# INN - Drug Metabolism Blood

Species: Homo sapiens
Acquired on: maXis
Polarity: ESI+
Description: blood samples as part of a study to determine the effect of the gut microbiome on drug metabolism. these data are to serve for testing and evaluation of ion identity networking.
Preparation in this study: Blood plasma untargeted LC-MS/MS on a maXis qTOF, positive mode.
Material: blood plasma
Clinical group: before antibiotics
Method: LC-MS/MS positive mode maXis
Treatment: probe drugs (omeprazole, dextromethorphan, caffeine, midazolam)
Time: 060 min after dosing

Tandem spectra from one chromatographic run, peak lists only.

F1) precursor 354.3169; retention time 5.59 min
95.0160 14
99.0577 16
113.0799 14
117.0692 21
121.0679 16
131.0831 12
135.0837 17
147.0840 17
155.1255 13
313.2974 21
314.2986 21
331.3026 100
352.3200 12
354.3204 54

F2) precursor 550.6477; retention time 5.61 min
233.1926 51
240.8825 51
267.1150 54
269.0753 51
275.2830 52
298.3448 100
347.3328 52
435.2512 57
499.4104 55
507.2678 57
509.2856 55
511.3187 63
522.6581 64
529.3979 52

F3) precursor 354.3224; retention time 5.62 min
117.0713 15
129.0704 7
131.0871 9
139.1494 11
295.2829 13
310.3122 10
313.2978 38
314.3000 13
331.3048 100
332.3077 18
333.3023 13
349.3109 13
350.3165 7
354.3196 41

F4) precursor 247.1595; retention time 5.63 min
80.9471 25
124.0875 100
125.0899 22
148.0838 15
166.1213 15
189.1159 8
190.1165 16
194.8795 10
206.0685 6
213.8771 9
218.8834 9

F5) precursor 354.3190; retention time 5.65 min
97.1022 8
99.0667 11
117.0724 20
127.0971 18
131.0907 20
148.0907 12
251.2829 10
295.2812 9
310.1112 8
313.2950 24
331.3023 100
352.2027 8
352.3667 11
354.3171 43

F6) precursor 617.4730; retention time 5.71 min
274.9304 8
287.9457 10
337.2363 11
339.2519 14
438.0935 7
459.3291 6
476.3564 8
477.9974 19
539.9996 18
558.0203 8
614.2101 9
614.4421 17
615.4606 96
617.4670 100

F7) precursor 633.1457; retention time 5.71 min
158.9734 6
195.0685 5
200.2335 5
223.0671 5
281.1047 7
323.2224 5
357.0679 9
372.1029 6
373.0854 9
466.9335 6
539.4198 5
631.4094 5
631.5141 5
633.1542 100

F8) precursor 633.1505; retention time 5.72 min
76.8743 2
223.0718 5
280.2262 2
335.1537 2
355.0766 5
356.0783 4
357.0712 5
371.0981 4
372.1030 3
373.1001 12
501.3866 2
631.3572 4
631.4631 3
633.1510 100

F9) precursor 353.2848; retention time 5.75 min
115.9639 9
144.0819 7
193.1191 8
209.0607 7
263.1954 7
295.2789 8
297.1837 7
331.2988 25
335.3021 12
337.3377 6
339.2293 7
351.2220 6
351.2538 8
353.2824 100

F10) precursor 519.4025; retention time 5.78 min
239.1632 100
240.1665 5
263.1638 6
263.1974 4
291.8047 4
293.2106 5
303.2293 16
377.2580 7
483.3416 4
486.4205 5
503.4059 5
505.4227 7
517.3876 15
519.4036 63

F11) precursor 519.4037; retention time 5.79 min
173.1181 4
237.1384 4
239.1645 100
240.1653 15
258.9276 4
303.2332 21
321.2400 6
378.2723 6
393.1442 3
477.1531 9
503.4098 4
517.2711 3
517.3859 14
519.4041 89

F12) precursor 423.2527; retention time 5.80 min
173.0098 21
181.0537 22
185.0102 24
271.1238 16
341.2034 44
342.2069 22
343.1991 23
359.2090 100
360.2139 33
377.2204 53
379.2207 34
395.2444 40
400.2376 28
421.2531 22

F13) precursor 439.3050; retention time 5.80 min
174.8623 5
179.0683 6
195.0982 6
233.9843 6
239.1090 5
275.0620 7
342.3116 6
363.2820 7
395.2213 6
401.3730 5
415.0085 6
437.1922 100
437.2840 7
439.3034 38

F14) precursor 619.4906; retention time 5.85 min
323.1540 3
329.9598 4
331.9562 4
337.2361 13
338.2419 4
339.2471 12
340.2537 4
477.9788 8
539.6172 3
540.0077 19
558.0108 9
616.4834 3
617.4758 100
619.4891 64

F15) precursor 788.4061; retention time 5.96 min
184.0700 18
284.8119 16
339.2506 18
452.7239 11
477.9699 9
480.6753 8
617.5176 9
618.4780 9
619.4882 100
620.4946 70
621.5037 21
715.3408 8
784.5801 9
786.6500 8

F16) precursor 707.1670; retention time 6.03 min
151.0404 7
190.9071 8
291.8752 7
356.0679 11
371.0979 9
372.1096 13
387.2056 6
415.0315 8
431.0860 6
447.1171 6
448.1178 7
565.2649 6
670.6125 8
707.1647 100

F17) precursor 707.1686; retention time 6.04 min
149.0437 2
190.9046 3
224.0595 2
297.0848 4
357.0673 4
360.0425 2
371.1015 6
372.0974 2
421.2505 3
447.1205 4
646.4395 3
663.4507 2
705.5154 2
707.1674 100

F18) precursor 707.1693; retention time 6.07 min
147.0088 5
220.2064 5
248.9255 5
357.0643 14
358.0901 5
360.0423 6
373.1038 11
427.2664 7
431.0944 10
447.1232 7
448.1155 8
539.2233 5
663.4570 5
707.1713 100

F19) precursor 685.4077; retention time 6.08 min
105.0418 53
148.9347 52
163.0365 56
184.0770 52
238.9940 58
284.8103 100
337.2321 56
550.7871 67
560.3127 55
597.3568 55
619.5168 55
648.4650 59
649.0063 64
683.4532 67

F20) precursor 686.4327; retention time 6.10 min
148.9820 29
190.9063 76
284.8117 42
322.8522 33
352.8846 46
373.1902 29
393.1694 29
393.3075 41
395.0260 34
478.7595 35
607.4085 35
652.3494 34
666.8943 32
686.4402 100

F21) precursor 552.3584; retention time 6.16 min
156.1396 7
177.0076 6
181.0520 5
195.1388 6
283.1157 5
296.2487 5
316.9720 6
317.8528 5
353.0769 5
402.1405 5
403.1071 5
404.7046 5
514.4968 5
550.6287 100

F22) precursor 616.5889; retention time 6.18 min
90.9787 39
94.0308 35
184.8872 35
190.9080 36
199.0185 39
267.9409 52
268.8185 40
280.8029 36
284.8170 100
287.9427 39
339.2531 70
478.4070 38
577.5297 40
614.4369 45

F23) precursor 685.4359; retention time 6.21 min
180.8813 2
230.0284 1
253.0471 2
284.8189 3
345.7835 1
351.8654 2
352.8060 2
519.2631 1
524.6702 2
566.4199 1
637.0652 2
683.4360 2
683.6301 1
685.4352 100

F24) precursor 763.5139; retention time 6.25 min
101.0728 100
102.0746 13
184.8952 14
288.8914 11
329.2407 10
430.8283 11
446.7082 10
460.6850 12
481.2319 11
629.0916 10
649.5907 10
702.9929 11
760.4859 10
760.5911 13

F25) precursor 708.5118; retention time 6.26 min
88.0484 10
383.1410 16
439.1994 13
495.2729 25
551.3297 56
552.3282 24
607.3941 61
608.3994 17
609.4173 13
663.4544 100
664.4778 38
665.4646 24
687.4673 20
708.5140 28

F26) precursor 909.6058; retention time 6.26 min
90.9749 11
123.0799 9
124.0882 30
247.1710 100
248.1633 9
273.0719 10
287.2668 9
444.1698 10
506.6648 10
546.6476 17
569.2784 10
600.7817 10
685.4284 36
889.9756 10

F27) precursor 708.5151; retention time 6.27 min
172.9767 7
237.0851 9
383.1347 8
440.2042 11
495.2543 10
496.2654 12
551.3290 36
563.0439 8
607.3939 61
608.3978 17
663.4564 100
664.4561 45
665.4543 17
708.5147 39

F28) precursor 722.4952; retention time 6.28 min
495.2673 3
496.2661 2
551.3349 2
607.4126 3
608.3986 2
663.4562 13
664.4583 4
685.3524 3
685.4357 100
686.4352 37
687.4553 2

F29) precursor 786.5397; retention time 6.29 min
88.0964 11
124.0864 100
125.0843 11
184.0772 13
284.8220 13
344.7691 17
452.6679 15
495.2680 18
607.3851 10
608.3961 12
621.4484 12
663.4510 39
664.4662 24
784.5965 22

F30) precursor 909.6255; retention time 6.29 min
124.0857 13
247.1681 100
248.1743 13
288.8308 5
344.7629 5
350.1384 5
449.4187 5
499.3002 6
547.0181 5
569.4057 5
685.4428 9
686.4327 10
783.0180 5
884.9703 7

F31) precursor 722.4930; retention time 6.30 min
495.2675 4
551.3315 6
607.3928 6
663.4550 12
664.4598 4
685.2794 2
685.4339 100
686.4407 35

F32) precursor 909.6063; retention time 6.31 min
124.0850 29
180.8713 9
182.8910 7
247.1643 100
248.1694 14
294.9399 11
404.6831 7
404.8236 7
606.5847 8
638.8549 8
685.4312 16
712.6926 7
743.3879 9
832.9444 9

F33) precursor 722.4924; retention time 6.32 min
495.2723 5
551.3306 7
607.3884 3
608.3752 2
663.4523 11
664.4578 6
665.4614 2
685.4385 100
686.4409 29
687.4305 3

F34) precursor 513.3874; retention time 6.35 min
80.9468 11
164.9101 7
179.0667 8
184.8894 14
198.0268 7
208.9598 10
231.0619 8
259.0992 9
342.7703 9
373.2047 7
409.8141 8
477.2168 7
510.3385 9
513.3904 100

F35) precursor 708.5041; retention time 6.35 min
383.1374 9
439.1984 14
440.2100 12
495.2618 37
540.0399 8
551.3372 29
552.4255 8
607.3907 60
608.4052 11
663.4497 100
664.4595 68
665.4536 13
667.3739 9
708.5127 40

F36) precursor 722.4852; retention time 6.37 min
384.7346 3
495.2631 5
552.3209 3
607.3838 5
663.4573 10
664.4499 4
685.2886 3
685.4366 100
686.4458 29
687.4448 3
703.4536 3

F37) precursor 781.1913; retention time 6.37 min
124.0841 21
184.0707 10
190.8965 7
223.1530 7
265.1451 7
283.0550 9
360.0242 7
371.0918 9
372.1061 19
445.1256 10
477.2376 7
663.3184 7
779.0168 13
781.1953 100

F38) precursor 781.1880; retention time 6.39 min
224.0655 5
283.0550 4
355.0667 7
356.0754 7
357.0693 5
371.1020 20
372.1023 14
373.1078 8
429.0865 8
430.0851 4
446.1170 5
447.1188 6
505.1119 5
781.1835 100

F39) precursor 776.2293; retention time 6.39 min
149.0429 40
223.0629 52
281.0522 24
285.0103 24
298.0832 25
355.0746 100
356.0628 53
359.0321 21
360.0338 25
371.1025 79
372.1035 35
373.0956 27
429.0872 36
445.1168 43

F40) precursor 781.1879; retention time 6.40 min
124.0888 7
216.9272 6
224.0652 7
286.0091 8
343.0173 6
355.0728 12
361.0213 6
372.1164 8
430.0888 10
445.9445 6
505.1105 6
778.2233 6
779.2330 7
781.1888 100

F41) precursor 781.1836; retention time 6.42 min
184.0705 8
286.0154 6
297.0782 8
299.0568 7
355.0740 6
356.0697 13
357.0703 11
371.1039 11
372.1033 9
382.2996 7
402.7361 6
429.0880 9
714.3314 7
781.1871 100

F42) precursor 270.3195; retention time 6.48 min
139.9879 52
148.0680 37
225.0252 60
254.2445 100

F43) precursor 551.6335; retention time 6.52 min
140.0758 7
142.9418 10
184.8879 10
213.9841 7
214.8465 7
217.0219 10
284.1950 6
309.8925 8
316.8562 9
344.7717 10
374.2266 8
410.9960 7
437.8087 8
551.6369 100

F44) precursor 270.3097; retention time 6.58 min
153.0300 100
156.1400 29
158.9811 37
186.2229 43
209.1238 26
210.0139 53
212.2019 31

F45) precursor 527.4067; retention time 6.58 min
184.8893 10
187.9952 10
190.9017 100
191.0652 8
196.8624 8
208.9205 12
242.8412 9
292.0891 14
300.8381 14
368.0927 11
383.0591 10
415.2484 8
484.3645 11
527.4039 30

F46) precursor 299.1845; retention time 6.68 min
184.8846 4
198.2177 7
199.1501 7
252.8799 6
253.1802 8
299.1830 100

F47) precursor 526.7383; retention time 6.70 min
80.9492 9
178.9590 10
190.9027 100
198.8570 10
230.0152 13
247.9893 13
254.9408 9
281.1016 13
340.8971 9
344.7845 12
415.0064 9
523.5923 26
524.3602 10
524.5929 10

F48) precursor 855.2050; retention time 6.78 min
155.9192 8
224.0655 14
296.1714 9
297.0834 16
328.0190 9
355.0755 12
356.0703 22
360.0359 13
373.0939 8
429.0851 11
432.0933 11
445.1216 10
447.1265 10
855.2120 100

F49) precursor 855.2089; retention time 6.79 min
223.0674 11
299.0607 11
355.0695 28
356.0665 14
358.8179 9
359.0196 9
371.1081 21
372.0865 11
373.0934 15
374.0902 11
446.1181 14
447.1247 24
505.1209 9
855.2097 100

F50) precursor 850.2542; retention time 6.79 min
207.0378 24
281.0485 23
285.0109 24
299.0600 25
355.0718 100
356.0661 30
359.0399 19
371.1050 51
372.1001 39
429.0897 37
445.1197 41
446.1268 31
447.1283 28
448.1120 19

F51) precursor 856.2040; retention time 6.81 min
129.9884 10
223.0636 13
231.0706 11
353.7661 15
355.0659 14
357.0688 17
358.0669 11
361.0240 10
372.1020 12
471.0537 10
521.1469 11
580.8535 11
727.5879 12
856.2001 100

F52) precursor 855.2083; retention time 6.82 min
167.0555 18
190.9071 36
294.9312 14
302.0806 15
355.0786 20
356.0272 15
356.0712 20
371.1043 44
372.1068 16
430.0868 30
445.1258 20
527.7352 16
536.9166 14
855.2015 100

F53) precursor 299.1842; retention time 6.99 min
80.9462 74
149.0908 100
184.8886 90
235.9491 64
253.1807 56

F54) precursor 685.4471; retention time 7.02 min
161.0163 70
196.8633 63
208.8912 65
215.1451 69
216.9310 61
280.9910 56
286.1014 57
297.9492 57
344.7708 100
347.1872 54
381.2634 59
515.7628 56
543.8425 67
683.5988 54

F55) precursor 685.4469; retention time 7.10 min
158.9671 5
196.9291 6
246.8418 7
249.1549 4
251.9576 5
260.9077 5
280.9364 4
282.9920 5
300.8513 5
353.2664 5
357.7704 5
429.0909 7
491.7346 5
685.4426 100

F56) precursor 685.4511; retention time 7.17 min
80.9448 100
184.8891 51
267.0081 56
284.8064 57
371.1160 66
390.8508 48
451.0865 64
468.7334 49
519.2600 93
545.3948 48
566.8494 49
569.3817 93
592.7739 82
641.5635 56

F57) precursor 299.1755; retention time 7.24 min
90.9775 70
173.0583 65
184.8359 58
184.8871 51
185.8876 53
186.8843 84
215.8901 40
216.9122 79
281.1335 100
282.2798 56
282.8625 37
297.1977 58

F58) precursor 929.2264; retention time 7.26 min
203.1656 12
226.9453 15
264.8483 11
284.8245 24
328.8750 11
336.0689 14
360.8664 11
373.0992 12
429.0855 25
431.0908 14
434.9142 11
468.8236 11
927.2814 16
929.2214 100

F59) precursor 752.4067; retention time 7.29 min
157.9950 12
184.1035 12
213.0120 11
247.0174 12
284.8145 14
285.9478 14
305.2339 12
318.0430 13
384.9653 12
441.2884 13
682.9356 11
709.3766 100
710.3734 25
711.3861 38

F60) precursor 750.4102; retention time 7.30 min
165.9257 8
216.9162 13
255.1202 8
351.7682 7
406.9486 7
417.8084 13
456.0110 7
499.9376 8
645.3030 7
709.3799 100
710.3816 38
711.3063 8
711.3768 52
712.3881 29

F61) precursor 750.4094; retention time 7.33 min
164.9266 7
226.9531 8
235.0617 6
265.1120 7
268.9501 6
344.8635 8
505.1870 9
693.3688 11
694.3459 13
709.3790 100
710.3819 57
711.3787 54
712.3879 26
713.3892 7

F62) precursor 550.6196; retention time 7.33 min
82.9453 4
115.9707 7
129.9880 6
199.0066 4
216.9284 4
263.0112 4
320.9385 3
352.7895 3
381.2386 8
382.7115 5
453.2264 3
504.0021 4
548.5883 7
550.6267 100

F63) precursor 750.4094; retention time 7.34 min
207.1251 6
237.1067 6
257.7288 7
299.0203 7
414.7087 7
441.3095 7
653.3104 9
693.3522 30
709.3817 100
709.9902 7
710.3841 53
711.3837 49
712.3816 27
712.8502 6

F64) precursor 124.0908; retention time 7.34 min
104.5979 100

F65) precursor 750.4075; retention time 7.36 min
91.0581 6
352.1062 4
487.1875 6
489.1695 5
585.5017 5
631.4229 4
632.4384 8
654.3271 8
693.3478 16
695.3441 16
709.3829 100
710.3854 58
711.3792 47
712.3817 15

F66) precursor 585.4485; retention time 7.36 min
216.0924 12
216.9244 20
226.9510 20
232.8980 12
242.8477 9
243.9139 11
257.1122 12
322.8697 12
334.0668 11
341.8416 11
373.9196 13
382.8355 8
582.5263 10
585.4496 100

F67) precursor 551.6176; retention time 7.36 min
90.9763 28
142.9075 25
142.9389 27
156.9847 20
216.9243 64
244.9194 38
264.0416 26
268.3047 21
298.3457 100
299.3478 33
378.8234 20
385.8816 22
416.4013 29
548.5234 21

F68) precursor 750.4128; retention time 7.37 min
213.0183 5
216.9257 9
219.0940 10
331.1400 6
653.3207 6
693.3587 7
694.3572 13
695.3569 17
696.3547 8
709.3808 100
710.3846 57
711.2902 6
711.3823 48
712.3802 21

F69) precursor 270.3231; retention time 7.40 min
85.1030 31
186.2243 44
233.1898 42
254.2466 100

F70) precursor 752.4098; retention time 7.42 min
184.8899 5
226.9540 9
331.1479 5
333.0770 5
387.2112 10
632.4355 6
693.3395 8
694.3514 10
709.3830 100
710.3837 55
711.3918 47
712.3868 19
713.3816 5
750.4104 6
